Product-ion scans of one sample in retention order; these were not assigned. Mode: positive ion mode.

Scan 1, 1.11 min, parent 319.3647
strong (>30%): 162.971 240.985
medium (5-30%): 180.984 163.975 242.985 164.967 209.113 116.964 198.995 130.076 241.984 239.982
weak (<5%): 160.952 154.945

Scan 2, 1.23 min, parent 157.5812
strong (>30%): 116.004 97.993 106.999 146.006
medium (5-30%): 137.000 125.011 107.995 147.004 116.974 117.935 120.002 117.002 89.982 108.995

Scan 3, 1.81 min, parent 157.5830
strong (>30%): 116.004 146.005 106.998 97.994 137.000
medium (5-30%): 125.009 107.993 137.998 117.005 115.959 141.961 147.010 136.952 126.007

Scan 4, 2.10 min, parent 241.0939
strong (>30%): 162.972 180.983
medium (5-30%): 164.968 198.991 145.986 163.973 208.142 210.064 224.090 163.047 181.080 162.934 161.953 141.184

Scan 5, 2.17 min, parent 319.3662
strong (>30%): 162.972 240.985
medium (5-30%): 180.982 242.984 258.995 163.976 164.967 241.973 61.056 133.070 203.182
weak (<5%): 209.977 222.965 136.131

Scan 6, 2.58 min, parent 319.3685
strong (>30%): 162.972 240.985
medium (5-30%): 180.982 241.991 242.980 163.003 211.031 158.962 134.999 198.993 241.124 177.129 261.185 258.919

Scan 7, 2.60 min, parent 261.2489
strong (>30%): 184.025 218.933 244.974 149.134 201.047 146.009 259.113 186.952 163.110 181.955 204.866 135.004 208.932 220.043

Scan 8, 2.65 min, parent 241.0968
strong (>30%): 162.973 180.982
medium (5-30%): 216.015 140.055 198.990 95.971 165.073 211.969 163.973 239.098 137.057 133.027 173.982 223.134

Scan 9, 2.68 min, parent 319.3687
strong (>30%): 162.971 180.983
medium (5-30%): 240.987 164.966 259.003 104.976 161.094 242.981 181.985 201.124 251.078 109.101 134.976 149.964

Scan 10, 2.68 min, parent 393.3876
strong (>30%): 297.940 359.391 293.946 167.037 259.012 328.195 348.030 255.076 318.222 314.947 319.220 333.032 252.062 160.988

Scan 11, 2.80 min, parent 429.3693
strong (>30%): 395.065 285.175 353.432 153.052 350.148 325.029 346.690 282.902 346.060 409.886 410.188 302.933 182.067 245.091

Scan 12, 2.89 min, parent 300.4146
strong (>30%): 222.110 141.147 283.165 263.730 140.144 219.103 242.976 186.141 162.973 264.235 298.201 222.088 197.161 293.068

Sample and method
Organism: Cyanobacteria
MS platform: maXis
Preparation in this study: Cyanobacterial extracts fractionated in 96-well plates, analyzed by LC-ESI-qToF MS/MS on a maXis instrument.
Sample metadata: method: LC-ESI-qToF MS/MS, maXis
Project: Cyanobacteria
Repository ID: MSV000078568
